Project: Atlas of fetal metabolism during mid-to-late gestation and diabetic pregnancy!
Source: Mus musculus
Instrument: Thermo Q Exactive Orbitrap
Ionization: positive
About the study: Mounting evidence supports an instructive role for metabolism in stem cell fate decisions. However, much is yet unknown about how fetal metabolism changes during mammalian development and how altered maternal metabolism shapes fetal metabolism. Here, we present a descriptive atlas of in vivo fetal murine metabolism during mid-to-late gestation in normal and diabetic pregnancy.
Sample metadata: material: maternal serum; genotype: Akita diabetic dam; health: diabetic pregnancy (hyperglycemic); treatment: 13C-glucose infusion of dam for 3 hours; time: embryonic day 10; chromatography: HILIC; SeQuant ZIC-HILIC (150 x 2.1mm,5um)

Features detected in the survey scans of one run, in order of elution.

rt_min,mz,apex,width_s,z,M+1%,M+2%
15.57,203.0520,2.3e4,134,-,-,-
15.57,375.9018,7.5e3,85,-,-,-
15.57,252.0481,6.6e3,127,-,-,-
15.57,462.8808,5.9e3,63,-,-,-
15.57,212.0700,5.7e3,46,-,-,-
15.57,344.8908,4.9e3,35,-,-,-
15.57,151.0862,4.8e3,53,-,-,-
15.64,418.8915,4.0e4,105,-,-,-
15.64,300.9215,1.5e4,99,-,-,-
15.64,212.1154,1.1e4,28,-,-,-
15.64,156.0023,5.7e3,85,-,-,-
15.64,187.1324,3.9e3,28,-,-,-
15.69,143.0392,1.4e5,165,-,-,-
15.69,202.0680,4.1e4,127,1,15,-
15.69,219.9821,4.1e4,123,-,-,-
15.69,438.8388,1.6e4,92,-,-,-
15.69,242.9063,1.1e4,134,-,-,-
15.69,222.9454,8.2e3,99,-,-,-
15.69,160.9009,7.8e3,116,-,-,-
15.69,258.9790,7.3e3,127,-,-,-
15.69,316.9900,6.8e3,74,-,-,-
15.69,146.1171,6.1e3,208,-,-,-
15.69,275.9555,5.7e3,46,-,-,-
15.69,356.8885,5.4e3,39,-,-,-
15.69,585.9884,4.5e3,38,-,-,-
15.69,161.0916,4.5e3,25,-,-,-
15.75,374.9019,5.0e4,102,-,-,-
15.75,212.0746,1.1e4,28,-,-,-
15.75,458.8842,1.1e4,49,-,-,-
15.75,522.8216,7.7e3,46,-,-,-
15.75,240.9176,7.3e3,102,-,-,-
15.75,335.1563,6.1e3,109,-,-,-
15.75,188.0913,4.6e3,42,-,-,-
15.81,126.0524,2.3e4,74,-,-,-
15.81,215.0758,1.0e4,194,-,-,-
15.81,144.1379,5.9e3,186,-,-,-
15.81,219.0260,5.8e3,53,-,-,-
15.81,172.1690,4.9e3,60,-,-,-
15.81,215.1019,4.4e3,57,-,-,-
15.81,183.9742,4.1e3,25,-,-,-
15.87,119.0395,7.1e4,154,-,-,-
15.87,195.9823,3.2e4,106,-,-,-
15.87,212.1049,2.5e4,38,-,-,-
15.87,422.8630,2.3e4,67,-,-,-
15.87,142.0261,1.3e4,57,-,-,-
15.87,140.9587,8.7e3,183,-,-,-
15.87,158.1647,7.2e3,56,-,-,-
15.87,400.8550,6.3e3,25,-,-,-
15.87,272.0319,6.0e3,53,-,-,-
15.93,296.9250,3.7e4,71,-,-,-
15.93,340.9144,3.0e4,74,-,-,-
15.93,159.9953,1.3e4,56,-,-,-
15.93,180.9034,1.2e4,130,-,-,-
15.93,196.9663,1.2e4,109,-,-,-
15.93,188.0267,8.2e3,49,-,-,-
15.93,208.0884,7.8e3,123,-,-,-
15.93,164.9202,7.4e3,81,-,-,-
15.93,278.2105,5.6e3,28,-,-,-
15.93,163.0748,4.9e3,56,-,-,-
15.93,200.8933,4.7e3,21,-,-,-
15.93,398.8727,4.6e3,21,-,-,-
15.98,250.0500,8.0e4,137,1,8,-
15.98,164.9296,7.7e4,99,-,-,-
15.98,218.9480,3.4e4,46,-,-,-
15.98,212.1772,2.8e4,35,-,-,-
15.98,144.0651,1.7e4,35,-,-,-
15.98,378.8729,1.6e4,46,-,-,-
15.98,262.9370,1.1e4,46,-,-,-
15.98,146.9251,1.1e4,39,-,-,-
15.98,544.8018,9.8e3,31,-,-,-
15.98,178.9682,9.5e3,81,-,-,-
15.98,218.0417,8.9e3,60,-,-,-
15.98,376.8902,5.3e3,53,-,-,-
15.98,220.8956,4.8e3,21,-,-,-
15.98,200.9501,4.0e3,31,-,-,-
16.04,145.0184,1.3e4,98,-,-,-
16.04,120.0235,1.2e4,134,-,-,-
16.04,246.9222,6.8e3,39,-,-,-
16.04,228.9092,5.7e3,25,-,-,-
16.04,278.9268,5.6e3,28,-,-,-
16.11,144.9270,1.4e5,46,-,-,-
16.11,212.0903,6.6e4,21,-,-,-
16.11,184.9194,6.4e4,35,-,-,-
16.11,212.0592,3.2e4,70,-,-,-
16.11,362.8962,2.5e4,42,-,-,-
16.11,406.8859,2.4e4,38,-,-,-
16.11,296.0503,2.3e4,49,-,-,-
16.11,340.0399,1.6e4,46,-,-,-
16.11,524.8554,1.5e4,39,-,-,-
16.11,306.9271,1.3e4,35,-,-,-
16.11,528.8271,1.3e4,35,-,-,-
16.11,462.8555,1.2e4,42,-,-,-
16.11,384.9039,1.0e4,63,-,-,-
16.11,266.9137,1.0e4,43,-,-,-
16.11,225.9664,7.7e3,46,-,-,-
16.11,300.9091,6.3e3,21,-,-,-
16.11,202.9329,5.7e3,32,-,-,-
16.11,290.9096,5.2e3,18,-,-,-
16.16,250.8908,3.4e4,35,-,-,-
16.16,186.9114,3.2e4,42,-,-,-
16.16,212.0116,3.1e4,21,-,-,-
16.16,212.1304,2.5e4,21,-,-,-
16.16,362.0216,1.7e4,39,-,-,-
16.16,204.9221,1.5e4,39,-,-,-
16.16,328.9088,1.4e4,28,-,-,-
16.16,117.0698,1.0e4,221,-,-,-
16.16,490.8679,9.3e3,25,-,-,-
16.16,424.0218,8.9e3,38,-,-,-
16.16,608.8371,8.8e3,31,-,-,-
16.16,310.9109,8.0e3,46,-,-,-
16.16,450.8497,7.8e3,14,-,-,-
16.16,248.9113,6.8e3,31,-,-,-
16.16,200.1638,5.3e3,63,-,-,-
16.16,118.0722,5.3e3,31,-,-,-
16.16,252.0243,5.2e3,28,-,-,-
16.16,255.0682,4.9e3,18,-,-,-
16.22,226.9036,3.2e4,28,-,-,-
16.22,266.8959,2.3e4,17,-,-,-
16.22,212.1738,1.7e4,20,-,-,-
16.22,284.9191,1.4e4,28,-,-,-
16.22,396.8728,1.3e4,24,-,-,-
16.22,542.8547,1.3e4,17,-,-,-
16.22,402.0141,1.2e4,32,-,-,-
16.22,306.9008,1.0e4,18,-,-,-
16.22,139.1114,9.8e3,221,-,-,-
16.22,331.9303,9.4e3,14,-,-,-
16.22,270.8932,8.4e3,31,-,-,-
16.22,190.1433,7.5e3,180,-,-,-
16.22,550.8099,7.2e3,24,-,-,-
16.22,692.8198,6.2e3,17,-,-,-
16.28,356.8959,2.2e4,14,-,-,-
16.28,444.8473,1.2e4,28,-,-,-
16.28,163.0289,1.1e4,84,-,-,-
16.28,506.8477,9.7e3,35,-,-,-
16.28,121.0187,7.4e3,102,-,-,-
16.28,294.9219,5.6e3,20,-,-,-
16.28,226.0969,5.4e3,193,-,-,-
16.28,300.2005,5.3e3,38,-,-,-
16.33,135.0801,5.6e3,99,-,-,-
16.33,124.0391,5.3e3,25,-,-,-
16.39,142.0051,3.0e4,63,-,-,-
16.39,129.0908,7.2e3,193,-,-,-
16.50,128.9324,8.4e4,14,-,-,-
16.50,140.9710,6.6e4,64,-,-,-
16.50,136.0212,5.3e4,194,-,-,-
16.50,184.9607,1.8e4,56,-,-,-
16.56,168.9366,1.3e5,26,-,-,-
16.56,256.0579,6.8e4,93,-,-,-
16.56,212.0320,6.4e4,20,-,-,-
16.56,180.9633,4.6e4,23,-,-,-
16.62,168.9691,3.2e5,22,-,-,-
16.62,128.9351,2.7e5,17,-,-,-
16.62,168.8888,2.3e5,26,-,-,-
16.62,128.9629,1.4e5,19,-,-,-
16.62,128.9426,9.7e4,23,-,-,-
16.62,274.9601,7.9e4,13,-,-,-
16.62,864.7803,7.8e4,13,-,-,-
16.62,484.8934,7.5e4,26,-,-,-
16.62,915.7917,6.8e4,13,-,-,-
16.62,168.9590,6.3e4,16,-,-,-
16.62,171.0987,3.4e4,17,-,-,-
16.62,885.2913,3.4e4,20,-,-,-
16.62,88.9778,3.3e4,10,-,-,-
16.62,644.3373,2.5e4,17,-,-,-
16.67,579.8631,3.9e5,13,1,14,-
16.67,128.9479,3.8e5,22,-,-,-
16.67,552.8086,3.8e5,19,-,-,-
16.67,822.7909,3.7e5,19,1,9,-
16.67,968.7733,3.6e5,19,1,17,-
16.67,128.9571,3.6e5,19,-,-,-
16.67,105.0424,3.6e5,22,-,-,-
16.67,705.8361,3.5e5,16,-,-,-
16.67,862.8095,3.4e5,19,1,11,-
16.67,614.8092,3.2e5,16,-,-,-
16.67,663.8448,3.2e5,16,-,-,-
16.67,698.7910,2.9e5,19,-,-,-
16.67,169.0027,2.8e5,22,-,-,-
16.67,906.7729,2.8e5,16,-,-,-
16.67,758.8180,2.6e5,16,-,-,-
16.67,601.8451,2.6e5,16,-,-,-
16.67,747.8272,2.6e5,16,-,-,-
16.67,147.9976,2.5e5,26,-,-,-
16.67,946.7915,2.4e5,19,-,-,-
16.67,643.8360,2.3e5,16,-,-,-
16.67,559.8538,2.2e5,13,-,-,-
16.67,727.8180,2.0e5,16,-,-,-
16.67,168.9394,2.0e5,16,-,-,-
16.67,636.7906,1.9e5,16,-,-,-
16.67,685.8270,1.8e5,16,-,-,-
16.67,78.9559,1.8e5,9,-,-,-
16.67,842.8004,1.7e5,20,-,-,-
16.67,789.8179,1.7e5,16,-,-,-
16.67,128.9464,1.7e5,26,-,-,-
16.67,760.7904,1.5e5,19,-,-,-
16.67,782.7728,1.5e5,16,-,-,-
16.67,537.8720,1.4e5,16,-,-,-
16.67,811.8002,1.4e5,13,-,-,-
16.67,517.8632,1.4e5,13,-,-,-
16.67,769.8088,1.3e5,16,-,-,-
16.67,128.9449,1.3e5,19,-,-,-
16.67,926.7826,1.2e5,20,-,-,-
16.67,314.9014,1.2e5,19,-,-,-
16.67,128.9333,1.2e5,19,-,-,-
16.67,696.8171,1.2e5,13,-,-,-
16.67,990.7549,1.1e5,13,-,-,-
16.67,190.9533,1.1e5,22,-,-,-
16.67,186.9560,1.1e5,19,-,-,-
16.67,612.8374,1.0e5,16,-,-,-
16.67,70.3156,1.0e5,16,-,-,-
16.67,720.7730,9.6e4,16,-,-,-
16.67,873.7998,9.5e4,13,-,-,-
16.67,296.8994,9.5e4,19,-,-,-
16.67,937.7733,9.5e4,20,-,-,-
16.67,128.9402,9.3e4,16,-,-,-
16.67,844.7722,9.0e4,9,-,-,-
16.67,633.3461,8.6e4,13,-,-,-
16.67,296.9743,8.4e4,13,-,-,-
16.67,664.3471,8.1e4,13,-,-,-
16.67,209.9717,7.9e4,19,-,-,-
16.67,79.6469,7.8e4,16,-,-,-
16.67,297.0502,7.5e4,23,-,-,-
16.67,675.3377,7.4e4,16,2,113,-
16.67,717.3289,7.3e4,16,-,-,-
16.67,623.8250,7.3e4,17,-,-,-
16.67,658.7719,7.0e4,16,-,-,-
16.67,77.2045,6.6e4,13,-,-,-
16.67,928.7531,6.5e4,16,-,-,-
16.67,591.3553,6.5e4,16,-,-,-
16.67,791.7915,6.4e4,9,-,-,-
16.67,580.3643,5.9e4,13,2,92,-
16.67,398.8833,5.6e4,19,-,-,-
16.67,665.8184,5.6e4,9,-,-,-
16.67,759.3192,5.5e4,13,-,-,-
16.67,927.2845,5.3e4,13,-,-,-
16.67,748.3283,5.2e4,9,-,-,-
16.67,169.9792,5.2e4,16,-,-,-
16.67,127.9692,5.2e4,16,-,-,-
16.67,168.9141,5.2e4,13,-,-,-
16.67,686.3278,5.0e4,13,-,-,-
16.67,843.3013,4.6e4,17,-,-,-
16.67,145.9796,4.1e4,13,-,-,-
16.67,84.9633,3.5e4,16,-,-,-
16.67,833.7811,2.9e4,17,-,-,-
16.72,530.8267,3.7e5,19,-,-,-
16.72,211.9510,2.1e5,22,-,-,-
16.72,682.8229,1.7e5,13,-,-,-
16.72,506.8717,1.5e5,13,-,-,-
16.72,724.8132,1.4e5,13,-,-,-
16.72,234.9045,1.4e5,19,-,-,-
16.72,234.8790,1.3e5,22,-,-,-
16.72,766.8049,1.3e5,13,-,-,-
16.72,808.7961,1.2e5,13,-,-,-
16.72,528.8544,1.1e5,13,-,-,-
16.72,104.0083,8.7e4,22,-,-,-
16.72,317.9147,8.6e4,16,-,-,-
16.72,592.8003,8.2e4,16,-,-,-
16.72,622.3559,8.0e4,13,-,-,-
16.72,206.9425,7.6e4,26,-,-,-
16.72,475.8718,7.4e4,13,-,-,-
16.72,318.7482,6.9e4,13,-,-,-
16.72,497.8536,6.8e4,13,-,-,-
16.72,413.8718,6.3e4,13,-,-,-
16.72,804.7545,6.1e4,19,-,-,-
16.72,251.9435,5.8e4,16,-,-,-
16.72,735.8038,5.5e4,13,-,-,-
16.72,581.8358,5.0e4,16,-,-,-
16.72,72.7580,4.4e4,16,-,-,-
16.72,495.8810,4.3e4,13,-,-,-
16.72,106.9423,2.9e4,16,-,-,-
16.77,816.7827,3.7e5,12,-,-,-
16.77,128.9157,3.6e5,19,-,-,-
16.77,670.8004,3.2e5,12,-,-,-
16.77,794.8006,2.3e5,12,-,-,-
16.77,640.8320,2.0e5,13,-,-,-
16.77,900.7650,1.9e5,12,-,-,-
16.77,692.7824,1.8e5,12,-,-,-
16.77,629.8408,1.8e5,13,-,-,-
16.77,671.8315,1.7e5,16,-,-,-
16.77,608.8002,1.6e5,12,-,-,-
16.77,754.7827,1.6e5,12,-,-,-
16.77,587.8500,1.5e5,13,-,-,-
16.77,713.8224,1.3e5,13,-,-,-
16.77,838.7638,1.2e5,12,-,-,-
16.77,693.8136,1.1e5,13,-,-,-
16.77,235.0126,1.0e5,22,-,-,-
16.77,568.7816,9.9e4,12,-,-,-
16.83,524.8188,2.6e5,12,-,-,-
16.83,144.9071,2.2e5,16,-,-,-
16.83,292.8810,1.9e5,13,-,-,-
16.83,168.9195,1.6e5,22,-,-,-
16.83,336.8700,1.4e5,13,-,-,-
16.83,398.8703,1.3e5,13,-,-,-
16.83,546.8006,1.2e5,12,-,-,-
16.83,630.7836,1.1e5,12,-,-,-
16.83,502.8103,9.7e4,12,-,-,-
16.83,144.9190,7.5e4,16,-,-,-
16.83,234.8185,4.3e4,22,-,-,-
16.88,664.7929,3.9e5,13,-,-,-
16.88,642.8109,3.8e5,12,-,-,-
16.88,518.8107,3.2e5,9,-,-,-
16.88,224.9116,2.2e5,16,-,-,-
16.88,308.8548,2.0e5,12,-,-,-
16.88,560.8275,1.8e5,12,-,-,-
16.88,230.9072,1.6e5,13,-,-,-
16.88,292.9068,9.1e4,12,-,-,-
16.93,80.9541,3.8e5,16,-,-,-
16.93,388.8022,3.8e5,12,-,-,-
16.93,284.8751,3.4e5,16,-,-,-
16.93,330.8624,3.3e5,12,-,-,-
16.93,246.8809,2.8e5,12,-,-,-
16.93,450.8025,2.6e5,12,-,-,-
16.93,144.9452,2.5e5,19,-,-,-
16.93,430.8181,2.2e5,12,-,-,-
16.93,324.8287,2.1e5,12,-,-,-
16.93,160.9221,2.0e5,16,-,-,-
16.93,160.8771,1.8e5,22,-,-,-
16.93,308.8807,1.8e5,16,-,-,-
16.93,124.9435,9.6e4,16,-,-,-
16.93,78.9373,5.3e4,16,-,-,-
16.93,240.8856,4.8e4,19,-,-,-
16.93,78.9636,4.4e4,16,-,-,-
16.98,528.7767,3.8e5,13,-,-,-
16.98,446.7923,3.6e5,16,-,-,-
16.98,728.6880,3.0e5,9,-,-,-
16.98,592.7749,3.0e5,13,-,-,-
16.98,690.7325,2.5e5,9,-,-,-
16.98,404.7760,2.3e5,13,-,-,-
16.98,384.7920,2.3e5,13,-,-,-
16.98,466.7764,2.2e5,13,-,-,-
16.98,408.8365,1.8e5,13,-,-,-
16.98,340.8026,1.8e5,13,-,-,-
16.98,164.8971,1.8e5,16,-,-,-
16.98,508.7927,1.7e5,13,-,-,-
16.98,222.9009,1.7e5,16,-,-,-
16.98,300.8492,1.2e5,13,-,-,-
16.98,286.8347,6.2e4,16,-,-,-
16.98,78.9485,4.5e4,12,-,-,-
17.04,608.7487,3.5e5,13,-,-,-
17.04,424.8104,3.1e5,16,-,-,-
17.04,706.7057,3.0e5,13,-,-,-
17.04,400.7663,2.9e5,16,-,-,-
17.04,744.6622,2.8e5,13,-,-,-
17.04,176.9358,2.7e5,16,-,-,-
17.04,806.6624,2.2e5,10,-,-,-
17.04,160.8458,2.1e5,26,-,-,-
17.04,646.7045,2.0e5,13,-,-,-
17.04,482.7506,1.8e5,13,-,-,-
17.04,420.7501,1.7e5,16,-,-,-
17.04,746.6609,1.6e5,10,-,-,-
17.04,844.6182,1.6e5,13,-,-,-
17.04,546.7484,1.5e5,13,-,-,-
17.04,708.7048,1.4e5,10,-,-,-
17.04,582.7067,1.3e5,16,-,-,-
17.04,94.9539,1.3e5,16,-,-,-
17.04,626.7220,1.2e5,13,-,-,-
17.04,302.8083,1.2e5,16,-,-,-
17.04,782.6172,1.1e5,13,-,-,-
17.04,944.5726,9.4e4,13,-,-,-
17.04,846.6162,9.1e4,10,-,-,-
17.04,682.6621,8.8e4,13,-,-,-
17.04,220.8634,8.8e4,16,-,-,-
17.04,364.8083,7.3e4,13,-,-,-
17.04,610.7000,7.0e4,20,-,-,-
17.04,264.8528,6.5e4,13,-,-,-
17.04,946.5705,6.4e4,10,-,-,-
17.04,882.5718,6.4e4,17,-,-,-
17.04,176.8410,6.4e4,17,-,-,-
17.04,178.9352,6.0e4,20,-,-,-
17.04,81.9882,5.6e4,20,-,-,-
17.04,526.7655,5.3e4,13,-,-,-
17.04,178.8639,5.1e4,17,-,-,-
17.04,162.9215,3.6e4,16,-,-,-
17.04,124.0966,3.3e4,693,-,-,-
17.04,351.0980,3.1e4,20,-,-,-
17.09,176.8667,3.9e5,20,-,-,-
17.09,176.8117,3.5e5,17,-,-,-
17.09,662.6781,2.9e5,13,-,-,-
17.09,760.6359,2.8e5,13,1,17,67
17.09,822.6362,2.2e5,13,-,-,-
17.09,562.7224,2.1e5,13,-,-,-
17.09,724.6787,2.0e5,13,-,-,-
17.09,356.7762,1.9e5,16,-,-,-
17.09,860.5919,1.8e5,10,-,-,-
17.09,498.7242,1.6e5,13,-,-,-
17.09,176.8646,1.5e5,23,-,-,-
17.09,862.5902,1.4e5,10,-,-,-
17.09,824.6346,1.3e5,13,-,-,-
17.09,598.6795,1.3e5,13,-,-,-
17.09,436.7239,1.3e5,13,-,-,-
17.09,542.7389,1.3e5,17,-,-,-
17.09,342.8261,1.1e5,20,-,-,-
17.09,442.7822,1.0e5,17,-,-,-
17.09,798.5915,1.0e5,13,-,-,-
17.09,98.9260,8.6e4,23,-,-,-
17.09,800.5887,7.6e4,10,-,-,-
17.09,698.6362,7.6e4,10,-,-,-
17.09,842.6095,7.5e4,13,-,-,-
17.09,960.5472,7.4e4,13,-,-,-
17.09,176.8564,7.4e4,17,-,-,-
17.09,600.6785,7.3e4,13,-,-,-
